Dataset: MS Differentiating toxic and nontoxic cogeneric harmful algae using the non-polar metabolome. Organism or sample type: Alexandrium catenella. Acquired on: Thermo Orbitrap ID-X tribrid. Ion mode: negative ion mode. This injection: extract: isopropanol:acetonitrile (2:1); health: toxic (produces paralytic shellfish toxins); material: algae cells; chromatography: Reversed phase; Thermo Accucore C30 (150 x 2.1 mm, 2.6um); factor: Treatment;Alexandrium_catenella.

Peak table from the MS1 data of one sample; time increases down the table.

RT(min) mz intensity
0.82 333.111 1.7e5
0.82 466.186 1.6e5
0.82 377.137 1.5e5
0.82 471.180 1.4e5
0.82 467.160 1.3e5
0.82 293.080 1.2e5
0.82 359.126 1.2e5
0.82 305.945 1.2e5
0.82 313.130 1.0e5
0.82 294.075 1.0e5
0.82 292.119 9.7e4
0.82 323.090 8.8e4
0.82 268.041 8.7e4
0.82 301.863 8.6e4
0.82 393.150 8.5e4
0.82 457.164 8.2e4
0.82 441.133 8.1e4
0.83 415.138 2.7e5
0.83 361.142 1.8e5
0.83 343.131 1.7e5
0.83 343.116 1.5e5
0.83 407.148 1.5e5
0.83 365.137 1.4e5
0.83 335.127 1.4e5
0.83 451.138 1.4e5
0.83 279.124 1.4e5
0.83 471.243 1.3e5
0.83 375.121 1.2e5
0.83 159.860 1.1e5
0.83 425.159 1.1e5
0.83 433.164 1.0e5
0.83 407.184 1.0e5
0.83 375.158 9.9e4
0.83 311.114 9.9e4
0.83 381.168 9.3e4
0.83 319.132 9.1e4
0.83 517.186 9.1e4
0.83 747.316 8.7e4
0.83 333.134 8.5e4
0.83 238.072 8.3e4
0.84 714.477 4.6e5
0.84 391.153 2.2e5
0.84 423.143 2.1e5
0.84 407.112 1.8e5
0.84 393.132 1.8e5
0.84 349.142 1.7e5
0.84 292.083 1.7e5
0.84 345.109 1.6e5
0.84 535.152 1.4e5
0.84 387.158 1.3e5
0.84 361.106 1.2e5
0.84 347.126 1.1e5
0.84 385.142 1.1e5
0.84 725.509 1.1e5
0.84 298.943 1.0e5
0.84 319.095 9.8e4
0.84 391.116 9.5e4
0.84 425.174 9.5e4
0.84 449.159 8.9e4
0.84 449.195 8.9e4
0.84 435.143 8.8e4
0.84 417.169 8.8e4
0.84 365.118 8.6e4
0.84 501.191 8.5e4
0.84 363.145 8.4e4
0.84 509.154 8.2e4
0.84 278.908 8.2e4
0.84 357.155 8.1e4
0.84 337.106 7.8e4
0.85 352.140 4.3e5
0.85 488.310 2.3e5
0.85 353.137 1.9e5
0.85 403.153 1.7e5
0.85 253.109 1.6e5
0.85 187.083 1.5e5
0.85 351.145 1.4e5
0.85 419.148 1.4e5
0.85 445.164 1.3e5
0.85 160.983 1.3e5
0.85 459.180 1.2e5
0.85 351.121 9.9e4
0.85 303.101 9.5e4
0.85 269.104 9.4e4
0.85 403.117 9.2e4
0.85 345.147 8.3e4
0.86 359.150 3.2e5
0.86 497.335 2.0e5
0.86 395.127 1.5e5
0.86 293.140 1.5e5
0.86 483.180 1.5e5
0.86 393.168 1.3e5
0.86 406.136 1.3e5
0.86 663.354 1.2e5
0.86 379.153 1.1e5
0.86 429.169 1.1e5
0.86 477.191 1.1e5
0.86 443.185 1.0e5
0.86 779.305 9.9e4
0.86 409.164 9.8e4
0.86 225.113 9.4e4
0.86 433.200 9.4e4
0.86 715.326 9.0e4
0.86 409.127 8.8e4
0.86 283.119 8.7e4
0.86 469.201 8.2e4
0.86 200.999 8.1e4
0.86 481.185 7.9e4
0.86 463.211 7.8e4
0.86 367.140 7.8e4
0.86 417.133 7.8e4
0.87 724.506 4.9e5
0.87 407.129 2.1e5
0.87 195.103 2.0e5
0.87 353.160 1.9e5
0.87 243.756 1.8e5
0.87 309.135 1.6e5
0.87 343.139 1.5e5
0.87 463.175 1.5e5
0.87 662.341 1.4e5
0.87 203.799 1.4e5
0.87 219.846 1.3e5
0.87 162.842 1.3e5
0.87 421.143 1.3e5
0.87 731.321 1.2e5
0.87 741.349 1.2e5
0.87 241.759 1.2e5
0.87 241.758 1.1e5
0.87 220.054 1.1e5
0.87 267.124 1.1e5
0.87 219.892 1.0e5
0.87 339.145 9.7e4
0.87 1587.015 9.7e4
0.87 761.295 9.7e4
0.87 271.109 9.6e4
0.87 249.114 9.4e4
0.87 405.156 9.1e4
0.87 307.119 8.9e4
0.87 174.839 8.8e4
0.87 485.196 8.7e4
0.87 533.254 8.7e4
0.87 441.169 7.9e4
0.88 431.148 4.6e5
0.88 255.823 3.7e5
0.88 209.834 3.4e5
0.88 157.863 2.8e5
0.88 363.121 2.7e5
0.88 421.164 1.5e5
0.88 239.761 1.5e5
0.88 259.119 1.4e5
0.88 173.435 1.4e5
0.88 221.889 1.3e5
0.88 221.119 1.1e5
0.88 467.160 1.1e5
0.88 421.200 1.1e5
0.88 161.850 9.9e4
0.88 387.122 9.9e4
0.88 229.091 9.8e4
0.88 473.195 9.6e4
0.88 165.056 8.5e4
0.88 1079.747 8.1e4
0.88 369.155 7.9e4
0.89 415.153 2.2e5
0.89 493.185 2.0e5
0.89 431.171 1.9e5
0.89 163.897 1.8e5
0.89 259.817 1.5e5
0.89 386.169 1.5e5
0.89 311.150 1.4e5
0.89 154.869 1.4e5
0.89 379.176 1.2e5
0.89 335.150 1.2e5
0.89 331.122 1.1e5
0.89 237.114 1.1e5
0.89 171.947 1.0e5
0.89 365.161 9.5e4
0.89 355.139 8.9e4
0.89 163.847 8.7e4
0.89 405.169 8.7e4
0.89 187.098 8.3e4
0.89 321.134 8.3e4
0.89 405.192 8.0e4
0.89 169.087 8.0e4
0.89 467.170 7.9e4
0.89 205.841 7.8e4
0.89 209.085 3.1e5
0.89 265.109 2.0e5
0.89 381.132 2.0e5
0.89 162.842 1.8e5
0.89 725.354 1.8e5
0.89 164.839 1.7e5
0.89 331.095 1.5e5
0.89 441.177 1.5e5
0.89 263.129 1.4e5
0.89 273.125 1.2e5
0.89 243.124 1.2e5
0.89 507.157 1.1e5
0.89 1103.679 1.1e5
0.89 156.866 1.1e5
0.89 455.185 1.1e5
0.89 255.124 1.0e5
0.89 181.087 9.6e4
0.89 1586.012 9.4e4
0.89 469.994 9.1e4
0.89 381.155 8.8e4
0.89 287.114 8.7e4
0.89 301.145 8.5e4
0.89 757.344 8.5e4
0.89 223.098 8.3e4
0.90 661.338 3.1e5
0.90 319.155 1.6e5
0.90 275.129 1.4e5
0.90 483.149 1.3e5
0.90 291.124 1.2e5
0.90 323.150 1.1e5
0.90 189.008 1.1e5
0.90 447.180 1.1e5
0.90 453.190 1.0e5
0.90 235.098 1.0e5
0.90 331.155 1.0e5
0.90 386.102 9.5e4
0.90 307.155 9.4e4
0.90 546.009 9.2e4
0.90 251.129 8.6e4
0.90 413.174 8.0e4
0.91 385.166 4.5e5
0.91 242.177 4.4e5
0.91 257.820 4.0e5
0.91 399.166 3.4e5
0.91 167.834 3.0e5
0.91 439.174 2.1e5
0.91 337.166 1.6e5
0.91 221.843 1.2e5
0.91 705.328 1.2e5
0.91 710.363 1.2e5
0.91 548.006 1.1e5
0.91 227.129 9.9e4
0.91 467.997 9.7e4
0.91 255.114 9.0e4
0.91 699.330 8.7e4
0.92 723.339 2.6e5
0.92 172.830 2.0e5
0.92 246.960 1.5e5
0.92 745.300 1.5e5
0.92 509.165 1.4e5
0.92 677.333 1.3e5
0.92 307.122 1.2e5
0.92 348.110 9.8e4
0.92 301.119 9.3e4
0.92 301.112 8.7e4
0.92 587.270 8.0e4
0.93 170.833 3.6e5
0.93 168.836 2.3e5
0.93 1599.051 1.2e5
0.93 415.161 1.2e5
0.93 529.139 1.2e5
0.93 402.917 1.1e5
0.93 172.832 9.2e4
0.94 288.937 3.1e5
0.94 709.359 2.8e5
0.94 707.344 1.8e5
0.94 555.153 1.3e5
0.94 273.081 1.2e5
0.94 755.329 1.2e5
0.94 513.145 1.0e5
0.94 271.146 9.9e4
0.94 287.096 9.0e4
0.94 638.354 8.5e4
0.94 569.260 8.3e4
0.95 400.169 1.0e5
0.95 425.182 8.5e4
0.95 368.976 8.2e4
0.95 317.139 8.2e4
0.96 221.082 2.9e5
0.96 173.926 2.4e5
0.96 269.122 2.2e5
0.96 510.110 2.0e5
0.96 475.219 1.3e5
0.96 464.119 1.2e5
0.96 156.981 1.2e5
0.96 589.195 9.3e4
0.97 249.153 1.6e5
0.97 571.276 1.5e5
0.97 975.488 1.5e5
0.97 415.176 1.0e5
0.97 412.967 8.6e4
0.97 465.227 8.4e4
0.98 501.196 1.6e5
0.98 173.435 1.0e5
0.98 340.140 9.3e4
0.98 659.322 7.8e4
0.99 159.975 2.9e5
0.99 373.150 2.5e5
0.99 235.134 1.5e5
0.99 174.829 9.9e4
0.99 193.087 8.0e4
0.99 529.155 8.0e4
0.99 307.907 7.9e4
1.00 327.145 2.0e5
1.00 282.135 1.9e5
1.00 433.208 9.5e4
1.01 285.117 1.3e5
1.01 1550.034 1.2e5
1.01 632.365 1.2e5
1.01 708.347 8.2e4
1.01 297.125 1.4e5
1.01 820.519 1.4e5
1.01 1227.785 1.2e5
1.01 1105.677 8.2e4
1.02 182.987 4.1e5
1.02 418.974 3.4e5
1.02 1067.702 2.8e5
1.02 1273.790 1.6e5
1.04 160.842 3.9e5
1.04 195.812 1.4e5
1.04 321.814 1.1e5
1.04 359.222 1.0e5
1.04 319.817 9.5e4
1.06 488.239 1.7e5
1.06 1243.779 1.0e5
1.07 257.820 4.1e5
1.07 201.802 2.9e5
1.07 207.837 1.7e5
1.07 574.038 1.2e5
1.07 576.035 9.3e4
1.07 374.245 8.9e4
1.08 420.251 1.9e5
1.09 622.359 1.8e5
1.09 309.171 1.0e5
1.10 407.169 1.7e5
1.10 283.138 8.1e4
1.11 468.971 1.5e5
1.11 351.181 8.9e4
1.11 236.106 8.9e4
1.12 987.524 2.6e5
1.12 387.286 1.0e5
1.13 512.961 4.5e5
1.13 629.369 7.8e4
1.14 239.129 1.4e5
1.14 212.911 1.0e5
1.14 194.989 8.7e4
1.15 269.130 4.7e5
1.15 267.114 9.6e4
1.15 195.139 8.6e4
1.15 555.169 8.1e4
1.16 421.155 2.3e5
1.16 309.153 1.9e5
1.16 525.239 1.0e5
1.16 785.309 9.7e4
1.16 545.163 8.8e4
1.16 519.027 8.0e4
1.17 275.166 1.0e5
1.17 242.083 9.9e4
1.18 499.172 4.1e5
1.18 194.082 8.5e4
1.19 441.192 9.4e4
1.20 1098.717 1.7e5
1.21 1051.707 1.2e5
1.22 785.321 2.9e5
1.22 671.328 2.3e5
1.22 700.161 1.0e5
1.22 847.292 8.3e4
1.23 263.166 1.9e5
1.23 590.250 1.2e5
1.24 831.312 1.6e5
1.25 1103.679 1.1e5
1.25 723.375 9.7e4
1.25 421.223 7.9e4
1.26 552.319 4.0e5
1.26 699.158 2.3e5
1.26 249.150 1.4e5
1.26 1116.709 1.4e5
1.26 1391.686 1.3e5
1.26 313.239 1.3e5
1.26 459.203 7.9e4
1.27 173.435 9.6e4
1.27 969.489 8.9e4
1.27 392.161 8.7e4
1.30 518.968 1.7e5
1.30 759.216 8.2e4
1.31 787.337 4.0e5
1.31 833.328 2.4e5
1.31 971.505 1.8e5
1.31 200.859 1.5e5
1.31 509.332 1.0e5
1.31 379.195 1.0e5
1.31 939.500 9.7e4
1.31 1393.700 8.2e4
1.32 551.255 1.3e5
1.32 849.308 1.2e5
1.32 293.140 1.2e5
1.32 736.340 1.0e5
1.32 787.325 9.6e4
1.33 673.344 3.3e5
1.33 504.319 9.4e4
1.35 775.431 1.5e5
1.36 807.436 4.9e5
1.36 239.068 3.0e5
1.36 671.262 1.7e5
1.36 1229.633 1.1e5
1.36 373.202 1.1e5
